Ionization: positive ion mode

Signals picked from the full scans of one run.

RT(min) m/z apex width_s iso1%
16.05 610.575 6.2e1 2 -
16.05 652.614 4.6e1 3 -
16.05 614.521 4.2e1 6 59
16.05 507.238 2.0e1 6 -
16.06 594.553 9.1e1 16 -
16.06 624.592 6.5e1 7 -
16.06 691.645 2.1e1 4 -
16.07 602.515 5.8e1 20 -
16.07 506.433 3.9e1 6 -
16.07 553.504 3.5e1 5 -
16.07 498.472 3.4e1 13 -
16.07 186.980 2.4e1 6 -
16.07 705.649 2.1e1 4 -
16.07 547.454 2.0e1 5 -
16.07 927.159 1.7e1 7 -
16.08 604.533 8.6e1 27 -
16.08 576.506 7.4e1 23 -
16.08 811.431 5.7e1 5 -
16.08 553.513 4.4e1 4 -
16.08 704.631 3.5e1 6 -
16.08 663.603 3.5e1 9 -
16.08 555.524 3.5e1 9 -
16.08 561.475 3.1e1 14 -
16.08 659.594 2.6e1 7 -
16.08 226.943 2.5e1 5 -
16.08 839.428 1.8e1 5 -
16.08 676.607 5.9e1 13 -
16.08 512.488 4.5e1 10 -
16.08 732.654 2.5e1 8 -
16.09 581.540 5.3e1 6 -
16.09 664.601 4.4e1 4 -
16.09 603.517 4.2e1 7 -
16.09 520.452 3.5e1 8 -
16.09 569.537 3.4e1 3 -
16.09 742.643 2.0e1 5 -
16.10 552.504 7.8e1 9 -
16.10 616.524 5.4e1 6 -
16.10 656.553 4.6e1 11 50
16.10 111.524 3.1e1 16 -
16.10 718.663 2.5e1 3 -
16.10 523.452 2.3e1 3 -
16.10 509.458 1.7e1 7 -
16.10 717.645 1.7e1 5 -
16.11 564.512 8.2e1 5 -
16.11 618.546 8.1e1 10 -
16.11 648.589 8.0e1 9 -
16.11 540.512 5.6e1 9 -
16.11 601.385 5.5e1 6 -
16.11 143.964 4.1e1 6 -
16.11 692.653 3.3e1 7 -
16.11 498.459 3.0e1 8 -
16.11 229.133 2.8e1 8 -
16.11 129.991 1.7e1 8 -
16.11 715.137 1.6e1 8 -
16.12 606.547 8.6e1 15 -
16.12 538.497 7.7e1 12 -
16.12 540.503 6.2e1 5 -
16.12 605.540 5.0e1 16 -
16.12 651.601 3.6e1 5 -
16.12 649.392 2.1e1 6 -
16.13 633.555 4.1e1 9 -
16.13 684.601 3.0e1 7 -
16.13 284.283 2.2e1 3 -
16.13 215.119 1.9e1 9 -
16.14 139.989 5.0e1 10 -
16.14 937.488 2.8e1 4 -
16.14 618.376 2.6e1 5 -
16.14 582.547 8.3e1 27 -
16.14 658.568 5.2e1 8 -
16.14 510.460 4.5e1 6 -
16.14 686.611 3.4e1 6 -
16.15 678.613 4.9e1 5 -
16.15 565.504 4.8e1 7 -
16.15 574.485 4.6e1 6 -
16.15 572.473 3.2e1 3 -
16.15 689.621 2.1e1 4 -
16.16 636.591 7.1e1 15 48
16.16 593.540 5.5e1 21 -
16.16 413.245 3.8e1 12 38
16.16 494.443 3.4e1 6 -
16.16 140.993 2.7e1 5 -
16.16 754.638 2.0e1 6 -
16.16 215.124 2.0e1 2 -
16.16 113.017 1.6e1 8 -
16.17 338.323 7.7e1 4 -
16.17 144.982 6.5e1 3 -
16.17 632.564 6.4e1 15 -
16.17 524.481 5.9e1 7 -
16.17 600.496 3.4e1 6 -
16.17 546.464 3.3e1 4 -
16.17 708.652 2.8e1 5 -
16.18 550.491 7.5e1 11 58
16.18 588.511 6.1e1 7 -
16.18 268.218 5.7e1 3 -
16.18 645.558 3.7e1 9 -
16.18 670.578 3.2e1 13 -
16.18 679.628 2.5e1 5 -
16.18 625.600 2.3e1 3 -
16.18 492.416 1.9e1 4 -
16.19 610.582 5.5e1 8 -
16.19 508.442 2.9e1 5 -
16.19 226.947 2.7e1 7 -
16.19 758.675 1.9e1 7 -
16.19 740.646 1.6e1 2 -
16.19 562.491 6.6e1 20 -
16.19 660.581 5.5e1 5 -
16.19 579.517 4.8e1 6 -
16.19 522.459 4.6e1 9 -
16.19 619.543 4.5e1 10 -
16.19 498.465 3.3e1 3 -
16.19 613.464 2.4e1 3 -
16.19 103.963 2.3e1 14 -
16.20 568.535 7.7e1 20 -
16.20 646.576 6.4e1 28 -
16.20 588.500 4.9e1 8 -
16.20 642.537 4.4e1 10 -
16.20 589.505 3.4e1 4 -
16.20 498.474 2.9e1 5 -
16.20 484.451 2.2e1 9 -
16.21 622.583 7.0e1 5 -
16.21 526.495 4.4e1 6 -
16.21 702.618 4.1e1 9 -
16.21 413.253 3.4e1 3 -
16.21 584.553 3.3e1 3 -
16.21 182.956 2.1e1 5 -
16.22 590.518 8.1e1 31 -
16.22 649.590 4.0e1 5 -
16.22 534.456 3.8e1 6 -
16.22 586.478 3.5e1 3 -
16.22 528.519 2.4e1 4 -
16.23 632.561 7.1e1 6 -
16.23 638.610 5.1e1 6 -
16.23 688.620 4.5e1 7 -
16.23 508.453 3.8e1 11 -
16.23 631.534 3.6e1 12 -
16.23 700.611 3.4e1 16 -
16.23 563.491 3.4e1 5 -
16.23 523.462 2.5e1 9 -
16.23 103.959 2.2e1 15 -
16.24 540.319 5.5e1 4 -
16.24 591.514 4.6e1 9 -
16.24 560.474 4.1e1 7 -
16.24 635.570 4.1e1 6 -
16.24 614.517 3.9e1 7 -
16.24 573.470 3.0e1 12 -
16.24 938.509 1.7e1 3 -
16.25 552.511 7.2e1 11 -
16.25 635.105 6.9e1 3 -
16.25 674.599 5.1e1 8 -
16.25 692.654 4.3e1 3 -
16.25 672.590 4.0e1 15 -
16.25 583.553 3.5e1 4 -
16.25 273.157 3.3e1 9 -
16.25 628.140 2.7e1 3 -
16.25 457.285 1.8e1 6 -
16.25 634.101 9.2e1 3 -
16.25 608.566 8.4e1 17 -
16.25 496.452 2.8e1 12 -
16.25 689.611 2.5e1 4 -
16.26 618.544 7.5e1 10 -
16.26 596.566 6.5e1 5 -
16.26 621.555 5.6e1 7 -
16.26 644.561 5.3e1 6 -
16.26 143.961 3.9e1 16 -
16.26 643.539 3.1e1 4 -
16.26 937.506 2.6e1 20 -
16.26 182.189 2.4e1 20 -
16.26 514.495 1.7e1 5 -
16.27 604.532 7.8e1 17 -
16.27 664.617 5.5e1 6 -
16.27 704.635 4.2e1 7 -
16.27 665.610 3.7e1 8 -
16.27 647.574 3.5e1 7 -
16.27 617.534 3.4e1 3 -
16.27 567.332 2.0e1 3 -
16.27 653.639 1.8e1 2 -
16.27 102.077 1.8e1 3 -
16.28 538.490 5.9e1 10 -
16.28 510.469 4.6e1 6 -
16.28 522.469 4.3e1 6 -
16.28 938.523 2.0e1 4 -
16.29 594.555 7.8e1 3 -
16.29 524.477 5.0e1 6 -
16.29 525.481 2.9e1 13 -
16.30 554.522 6.5e1 11 -
16.30 337.306 3.5e1 5 -
16.30 587.482 3.1e1 8 -
16.30 504.410 1.8e1 4 -
16.30 570.444 1.8e1 5 -
16.30 158.962 1.7e1 4 -
16.31 595.552 5.0e1 12 -
16.31 593.533 5.0e1 6 -
16.31 555.518 3.3e1 7 -
16.31 642.562 3.2e1 4 -
16.31 542.531 2.6e1 7 -
16.31 780.494 2.5e1 7 -
16.31 720.650 2.4e1 4 -
16.32 660.590 6.4e1 20 -
16.32 144.987 5.8e1 5 -
16.32 540.505 5.1e1 10 -
16.32 574.483 4.5e1 7 -
16.32 614.500 4.4e1 6 -
16.32 591.520 4.1e1 5 -
16.32 553.505 4.0e1 4 -
16.32 549.464 3.8e1 5 -
16.32 575.493 3.4e1 7 -
16.32 184.984 3.2e1 2 -
16.32 129.989 1.9e1 7 -
16.32 186.978 1.9e1 7 -
16.33 606.544 7.9e1 7 -
16.33 636.590 7.3e1 28 -
16.33 610.571 6.8e1 11 -
16.33 648.595 6.0e1 4 -
16.33 577.501 4.0e1 6 -
16.33 615.514 3.3e1 7 -
16.33 589.513 3.0e1 3 -
16.33 628.521 3.0e1 5 -
16.33 215.121 2.8e1 6 -
16.33 685.563 2.1e1 5 -
16.33 927.160 1.6e1 8 -
16.33 513.487 1.5e1 4 -
16.34 567.526 4.7e1 13 -
16.34 925.560 4.4e1 4 -
16.34 670.564 3.7e1 5 58
16.34 756.660 1.8e1 4 -
16.35 634.574 7.4e1 39 -
16.35 536.483 5.6e1 14 -
16.35 638.603 5.3e1 11 -
16.35 674.598 5.1e1 15 -
16.35 595.542 4.8e1 6 -
16.35 678.626 4.5e1 3 -
16.35 498.462 3.7e1 11 -
16.35 716.637 3.0e1 11 -
16.35 570.560 2.9e1 5 -
16.35 470.443 1.7e1 5 -
16.36 622.575 8.6e1 30 -
16.36 616.532 6.2e1 22 -
16.36 664.607 5.7e1 6 -
16.36 690.649 4.1e1 4 -
16.36 656.558 3.2e1 6 -
16.36 648.585 7.9e1 9 -
16.36 646.577 7.0e1 4 -
16.36 632.559 6.9e1 14 -
16.36 550.491 6.7e1 20 -
16.36 510.461 3.8e1 6 -
16.36 532.443 2.6e1 7 -
16.36 721.547 2.5e1 6 -
16.36 691.639 2.2e1 6 -
16.37 588.509 4.9e1 7 -
16.37 441.285 4.7e1 4 -
16.37 706.626 3.6e1 7 -
16.37 520.450 3.2e1 10 -
16.38 603.515 3.9e1 3 -
16.38 184.988 3.1e1 7 -
16.38 742.643 2.3e1 6 -
16.38 570.433 2.1e1 3 -
16.39 837.509 6.5e1 3 -
16.39 508.442 3.9e1 3 -
16.39 600.502 3.7e1 7 -
16.39 601.495 3.6e1 8 -
16.39 551.490 3.3e1 11 -
16.39 544.453 2.6e1 5 -
16.39 572.474 2.4e1 3 -
16.39 523.479 2.0e1 4 -
16.39 740.637 2.0e1 4 -
16.39 833.574 1.6e1 4 -
16.39 383.243 1.5e1 3 -
16.40 548.476 5.3e1 9 -
16.40 522.458 4.6e1 10 -
16.40 702.628 3.9e1 5 -
16.40 651.608 3.7e1 5 -
16.40 535.456 3.6e1 2 -
16.40 158.965 3.0e1 5 -
16.40 184.982 2.8e1 6 -
16.40 614.133 2.0e1 5 -
16.41 609.555 5.7e1 12 -
16.41 624.152 3.6e1 6 -
16.41 718.655 3.5e1 5 -
16.41 643.553 3.3e1 8 -
16.41 553.512 3.0e1 4 -
16.41 140.996 2.2e1 6 -
16.41 594.551 8.6e1 9 -
16.41 612.136 7.0e1 10 -
16.41 662.601 6.3e1 16 -
16.41 624.580 5.8e1 7 -
16.41 524.475 4.5e1 4 -
16.41 633.555 4.0e1 5 -
16.41 561.477 3.0e1 5 -
16.41 338.325 2.9e1 5 -
16.41 265.960 2.8e1 4 -
16.41 697.563 2.1e1 7 -
16.41 182.959 1.7e1 6 -
16.42 582.547 6.8e1 12 -
16.42 635.575 4.8e1 15 -
16.42 658.565 4.5e1 10 -
16.42 614.517 3.6e1 3 -
16.42 659.584 3.2e1 8 -
16.43 620.570 7.0e1 7 -
16.43 676.612 5.0e1 6 -
16.43 698.594 3.1e1 9 -
16.43 427.269 3.1e1 5 -
16.43 546.458 2.7e1 3 -
16.43 273.162 2.6e1 2 -
16.43 599.477 2.3e1 4 -
16.43 669.564 2.2e1 5 -
16.43 626.615 1.8e1 2 -
16.43 529.418 1.6e1 5 -
16.44 596.569 5.7e1 3 -
16.44 526.494 4.1e1 12 -
16.44 794.496 3.7e1 4 -
16.45 750.460 4.1e1 4 -
16.45 229.136 3.5e1 6 -
16.45 682.598 3.2e1 6 -
16.45 639.161 2.2e1 8 -
16.45 102.130 2.1e1 9 -
16.45 519.413 1.7e1 4 -
16.46 749.481 7.8e1 3 -
16.46 744.527 5.0e1 3 -
16.46 664.618 5.0e1 8 -
16.46 688.596 4.7e1 7 -
16.46 182.187 2.2e1 7 -
16.46 563.492 3.4e1 16 -
16.46 645.560 3.3e1 6 -
16.46 675.597 2.9e1 10 -
16.47 813.445 5.9e1 4 -
16.47 602.515 5.4e1 7 -
16.47 649.577 4.7e1 5 -
16.47 704.622 3.8e1 6 -
16.47 651.591 3.5e1 4 -
16.47 146.982 3.4e1 25 -
16.47 653.614 2.8e1 3 -
16.47 170.096 1.9e1 7 -
16.47 724.607 1.6e1 4 -
16.48 576.500 6.6e1 11 -
16.48 568.536 6.6e1 21 -
16.48 554.512 5.3e1 2 -
16.48 591.518 4.9e1 4 -
16.48 657.539 2.9e1 4 -
16.48 498.472 2.7e1 11 -
16.48 587.486 2.5e1 4 -
16.48 533.439 2.3e1 6 -
16.48 509.446 1.9e1 8 -
16.48 736.644 1.8e1 5 -
16.48 136.024 1.7e1 5 -
16.49 705.458 8.7e1 3 -
16.49 144.983 7.4e1 24 -
16.49 618.546 6.8e1 6 -
16.49 590.523 6.5e1 5 -
16.49 538.497 5.2e1 8 -
16.49 637.585 3.8e1 7 -
16.49 586.493 2.9e1 4 -
16.49 661.606 2.8e1 5 -
16.49 718.643 2.7e1 4 -
16.49 397.278 1.6e1 10 -
16.50 644.561 5.3e1 8 -
16.50 642.540 4.3e1 12 -
16.50 633.556 3.9e1 4 -
16.50 537.472 3.0e1 11 -
16.50 542.515 2.5e1 6 -
16.51 593.526 4.8e1 5 -
16.51 573.469 2.8e1 6 -
16.51 518.430 2.1e1 8 -
16.51 102.132 2.0e1 9 -
16.51 495.420 1.7e1 3 -
16.52 590.513 7.0e1 5 -
16.52 660.576 5.0e1 3 -
16.52 658.581 4.0e1 6 -
16.52 184.990 2.2e1 4 -
16.52 650.593 7.1e1 5 -
16.52 661.430 6.3e1 4 -
16.52 664.607 5.4e1 4 -
16.52 676.624 5.0e1 5 -
16.52 692.633 4.7e1 3 -
16.52 673.571 2.8e1 7 -
16.52 671.568 2.5e1 4 -
16.52 103.963 2.4e1 17 -
16.52 544.438 2.1e1 5 -
16.52 669.546 2.0e1 6 -
16.53 620.560 8.3e1 21 -
16.53 592.531 8.3e1 14 -
16.53 648.591 6.2e1 6 -
16.53 619.546 4.9e1 13 -
16.53 226.948 3.9e1 4 -
16.53 569.530 3.7e1 3 -
16.53 665.622 3.2e1 9 -
16.53 570.543 3.2e1 6 -
16.53 702.614 3.2e1 5 -
16.53 693.620 2.8e1 10 -
16.53 182.183 2.3e1 4 -
16.54 578.520 7.7e1 33 59
16.54 572.447 1.9e1 5 -
16.55 581.541 5.0e1 13 -
16.55 603.510 3.9e1 9 -
16.55 614.522 3.4e1 6 -
16.55 643.524 3.1e1 5 -
16.55 510.468 3.0e1 6 -
16.55 484.458 1.9e1 2 -
16.56 548.476 5.5e1 9 -
16.56 575.485 4.1e1 5 -
16.56 558.467 2.8e1 8 -
